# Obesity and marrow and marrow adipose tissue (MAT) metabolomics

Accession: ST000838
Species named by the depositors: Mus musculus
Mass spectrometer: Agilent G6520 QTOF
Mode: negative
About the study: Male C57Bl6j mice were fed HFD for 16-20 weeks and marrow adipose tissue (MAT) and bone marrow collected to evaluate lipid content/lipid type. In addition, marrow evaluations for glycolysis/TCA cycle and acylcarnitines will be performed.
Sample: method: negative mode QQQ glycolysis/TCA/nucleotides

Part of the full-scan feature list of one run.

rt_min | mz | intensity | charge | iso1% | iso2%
8.92 | 234.998 | 8.1e2 | - | - | -
8.94 | 318.066 | 1.3e3 | - | - | -
8.94 | 290.908 | 1.1e3 | - | - | -
8.94 | 152.884 | 9.9e2 | - | - | -
8.94 | 259.923 | 8.5e2 | - | - | -
8.94 | 515.284 | 8.3e2 | - | - | -
8.97 | 330.981 | 1.5e3 | - | - | -
8.99 | 472.250 | 8.4e2 | - | - | -
8.99 | 289.089 | 7.9e2 | - | - | -
8.99 | 332.920 | 7.9e2 | - | - | -
9.01 | 119.022 | 1.0e3 | - | - | -
9.01 | 280.987 | 9.4e2 | - | - | -
9.02 | 263.056 | 1.1e3 | - | - | -
9.04 | 330.086 | 1.1e3 | - | - | -
9.07 | 390.128 | 9.3e2 | - | - | -
9.11 | 250.983 | 1.8e3 | - | - | -
9.11 | 281.249 | 1.1e3 | - | - | -
9.11 | 275.107 | 1.0e3 | - | - | -
9.12 | 263.058 | 1.2e3 | - | - | -
9.12 | 290.069 | 9.9e2 | - | - | -
9.14 | 250.043 | 1.5e3 | - | - | -
9.14 | 253.019 | 1.4e3 | - | - | -
9.14 | 470.259 | 1.1e3 | - | - | -
9.14 | 396.868 | 8.9e2 | - | - | -
9.14 | 529.293 | 8.0e2 | - | - | -
9.16 | 59.015 | 1.4e3 | - | - | -
9.17 | 257.929 | 1.2e3 | - | - | -
9.17 | 136.934 | 9.8e2 | - | - | -
9.17 | 270.902 | 9.4e2 | - | - | -
9.17 | 488.265 | 8.3e2 | - | - | -
9.17 | 502.254 | 7.8e2 | - | - | -
9.19 | 290.075 | 9.2e2 | - | - | -
9.21 | 318.070 | 8.3e2 | - | - | -
9.24 | 297.031 | 1.1e3 | - | - | -
9.26 | 489.280 | 1.1e3 | - | - | -
9.26 | 311.172 | 9.3e2 | - | - | -
9.27 | 92.929 | 1.2e3 | - | - | -
9.27 | 472.247 | 1.0e3 | - | - | -
9.27 | 313.912 | 8.5e2 | - | - | -
9.29 | 515.281 | 9.2e2 | - | - | -
9.29 | 372.136 | 8.3e2 | - | - | -
9.29 | 94.926 | 8.2e2 | - | - | -
9.31 | 253.010 | 1.0e3 | - | - | -
9.32 | 346.096 | 1.2e3 | - | - | -
9.32 | 275.052 | 8.8e2 | - | - | -
9.32 | 198.954 | 8.1e2 | - | - | -
9.36 | 180.992 | 1.3e3 | - | - | -
9.36 | 624.324 | 1.0e3 | - | - | -
9.36 | 538.963 | 9.5e2 | - | - | -
9.36 | 116.966 | 9.0e2 | - | - | -
9.37 | 430.978 | 9.9e2 | - | - | -
9.37 | 150.888 | 9.8e2 | - | - | -
9.37 | 280.985 | 9.0e2 | - | - | -
9.39 | 128.034 | 1.2e3 | - | - | -
9.41 | 304.066 | 1.7e3 | - | - | -
9.42 | 250.040 | 1.3e3 | - | - | -
9.42 | 461.266 | 1.1e3 | - | - | -
9.42 | 325.182 | 8.8e2 | - | - | -
9.44 | 265.149 | 1.1e3 | - | - | -
9.44 | 365.036 | 8.7e2 | - | - | -
9.44 | 372.138 | 8.6e2 | - | - | -
9.46 | 297.030 | 1.0e3 | - | - | -
9.46 | 390.131 | 1.0e3 | - | - | -
9.47 | 330.922 | 1.5e3 | - | - | -
9.49 | 318.068 | 1.4e3 | - | - | -
9.50 | 212.932 | 1.2e3 | - | - | -
9.50 | 209.067 | 1.1e3 | - | - | -
9.52 | 119.021 | 1.3e3 | - | - | -
9.52 | 135.896 | 1.2e3 | - | - | -
9.52 | 171.138 | 1.0e3 | - | - | -
9.52 | 251.035 | 8.7e2 | - | - | -
9.52 | 269.250 | 8.2e2 | - | - | -
9.52 | 431.181 | 7.9e2 | - | - | -
9.52 | 319.085 | 7.8e2 | - | - | -
9.54 | 230.989 | 1.2e3 | - | - | -
9.54 | 529.289 | 1.2e3 | 1 | 54 | -
9.54 | 348.097 | 9.4e2 | - | - | -
9.55 | 270.900 | 8.9e2 | - | - | -
9.57 | 461.272 | 1.1e3 | - | - | -
9.57 | 325.183 | 8.7e2 | - | - | -
9.59 | 389.123 | 1.8e3 | - | - | -
9.59 | 325.186 | 8.8e2 | - | - | -
9.60 | 421.226 | 8.4e2 | - | - | -
9.62 | 330.088 | 1.1e3 | - | - | -
9.62 | 390.134 | 9.9e2 | - | - | -
9.62 | 328.025 | 8.8e2 | - | - | -
9.62 | 421.229 | 8.4e2 | - | - | -
9.64 | 272.886 | 8.4e2 | - | - | -
9.67 | 317.094 | 1.9e3 | - | - | -
9.69 | 326.025 | 1.5e3 | - | - | -
9.69 | 488.273 | 9.7e2 | - | - | -
9.70 | 275.105 | 9.2e2 | - | - | -
9.72 | 318.065 | 1.2e3 | - | - | -
9.72 | 444.243 | 8.3e2 | - | - | -
9.75 | 253.014 | 1.2e3 | - | - | -
9.75 | 313.912 | 8.9e2 | - | - | -
9.75 | 270.904 | 8.9e2 | - | - | -
9.75 | 624.318 | 7.9e2 | - | - | -
9.77 | 489.278 | 1.2e3 | - | - | -
9.79 | 389.127 | 1.4e3 | - | - | -
9.79 | 290.071 | 9.7e2 | - | - | -
9.79 | 198.957 | 9.2e2 | - | - | -
9.79 | 473.257 | 8.5e2 | - | - | -
9.82 | 263.058 | 1.3e3 | - | - | -
9.82 | 153.868 | 1.2e3 | - | - | -
9.84 | 119.021 | 1.4e3 | - | - | -
9.84 | 502.258 | 1.0e3 | - | - | -
9.87 | 390.127 | 9.3e2 | - | - | -
9.87 | 423.092 | 9.3e2 | - | - | -
9.90 | 136.933 | 7.8e2 | - | - | -
9.92 | 318.070 | 1.0e3 | - | - | -
9.92 | 529.285 | 9.3e2 | - | - | -
9.94 | 269.249 | 7.8e2 | - | - | -
9.97 | 489.282 | 1.4e3 | - | - | -
9.97 | 209.064 | 1.0e3 | - | - | -
9.97 | 431.183 | 8.9e2 | - | - | -
9.97 | 150.888 | 8.2e2 | - | - | -
9.97 | 517.279 | 7.9e2 | - | - | -
9.99 | 390.133 | 1.2e3 | - | - | -
9.99 | 333.108 | 8.8e2 | - | - | -
9.99 | 251.035 | 8.4e2 | - | - | -
10.00 | 253.016 | 1.5e3 | - | - | -
10.00 | 257.929 | 1.1e3 | - | - | -
10.00 | 502.252 | 1.1e3 | - | - | -
10.04 | 263.060 | 1.1e3 | - | - | -
10.04 | 290.073 | 7.9e2 | - | - | -
10.05 | 250.044 | 1.5e3 | - | - | -
10.05 | 285.103 | 1.3e3 | - | - | -
10.05 | 281.251 | 1.0e3 | - | - | -
10.07 | 343.109 | 8.7e2 | - | - | -
10.07 | 415.180 | 8.6e2 | - | - | -
10.10 | 328.022 | 8.4e2 | - | - | -
10.12 | 198.955 | 1.1e3 | - | - | -
10.12 | 359.109 | 8.6e2 | - | - | -
10.12 | 530.298 | 8.1e2 | - | - | -
10.13 | 330.979 | 1.3e3 | - | - | -
10.13 | 275.056 | 1.2e3 | - | - | -
10.13 | 372.137 | 1.0e3 | - | - | -
10.13 | 332.920 | 8.4e2 | - | - | -
10.13 | 402.146 | 7.8e2 | - | - | -
10.15 | 291.102 | 9.5e2 | - | - | -
10.18 | 380.978 | 1.4e3 | - | - | -
10.20 | 259.922 | 8.8e2 | - | - | -
10.20 | 423.094 | 8.1e2 | - | - | -
10.22 | 306.063 | 9.3e2 | - | - | -
10.23 | 367.066 | 1.2e3 | - | - | -
10.23 | 318.070 | 1.2e3 | - | - | -
10.23 | 330.087 | 9.8e2 | - | - | -
10.23 | 209.068 | 8.7e2 | - | - | -
10.25 | 280.984 | 1.0e3 | - | - | -
10.25 | 369.068 | 8.4e2 | - | - | -
10.25 | 360.144 | 8.3e2 | - | - | -
10.25 | 198.958 | 8.2e2 | - | - | -
10.27 | 403.000 | 1.3e3 | - | - | -
10.27 | 285.099 | 1.2e3 | - | - | -
10.28 | 341.035 | 1.8e3 | - | - | -
10.28 | 241.217 | 1.0e3 | - | - | -
10.28 | 155.867 | 1.0e3 | - | - | -
10.30 | 530.295 | 7.7e2 | - | - | -
10.32 | 488.271 | 1.1e3 | - | - | -
10.32 | 241.221 | 9.2e2 | - | - | -
10.32 | 416.147 | 8.5e2 | - | - | -
10.32 | 196.998 | 8.4e2 | - | - | -
10.33 | 348.095 | 8.6e2 | - | - | -
10.35 | 119.020 | 1.3e3 | - | - | -
10.35 | 212.932 | 1.2e3 | - | - | -
10.35 | 311.910 | 1.1e3 | - | - | -
10.37 | 297.032 | 1.0e3 | - | - | -
10.37 | 445.229 | 8.8e2 | - | - | -
10.37 | 253.218 | 8.8e2 | - | - | -
10.38 | 257.930 | 1.1e3 | - | - | -
10.38 | 275.059 | 8.1e2 | - | - | -
10.40 | 195.035 | 1.3e3 | - | - | -
10.40 | 253.012 | 1.2e3 | - | - | -
10.40 | 330.980 | 1.1e3 | - | - | -
10.40 | 245.090 | 1.1e3 | - | - | -
10.43 | 289.089 | 9.3e2 | - | - | -
10.43 | 171.140 | 9.1e2 | - | - | -
10.43 | 333.108 | 9.0e2 | - | - | -
10.43 | 421.225 | 8.2e2 | - | - | -
10.43 | 209.064 | 8.1e2 | - | - | -
10.43 | 291.100 | 7.7e2 | - | - | -
10.45 | 263.058 | 1.3e3 | - | - | -
10.45 | 500.256 | 9.0e2 | - | - | -
10.47 | 330.977 | 1.4e3 | - | - | -
10.47 | 501.263 | 1.2e3 | - | - | -
10.47 | 367.070 | 1.2e3 | - | - | -
10.47 | 319.087 | 8.3e2 | - | - | -
10.48 | 157.124 | 8.5e2 | - | - | -
10.48 | 365.894 | 7.7e2 | - | - | -
10.52 | 374.142 | 9.1e2 | - | - | -
10.53 | 527.277 | 1.1e3 | - | - | -
10.53 | 531.290 | 1.0e3 | - | - | -
10.53 | 132.868 | 8.0e2 | - | - | -
10.53 | 458.223 | 7.8e2 | - | - | -
10.55 | 251.034 | 8.4e2 | - | - | -
10.57 | 177.040 | 1.2e3 | - | - | -
10.57 | 346.098 | 1.1e3 | - | - | -
10.57 | 250.046 | 1.1e3 | - | - | -
10.57 | 513.292 | 1.0e3 | - | - | -
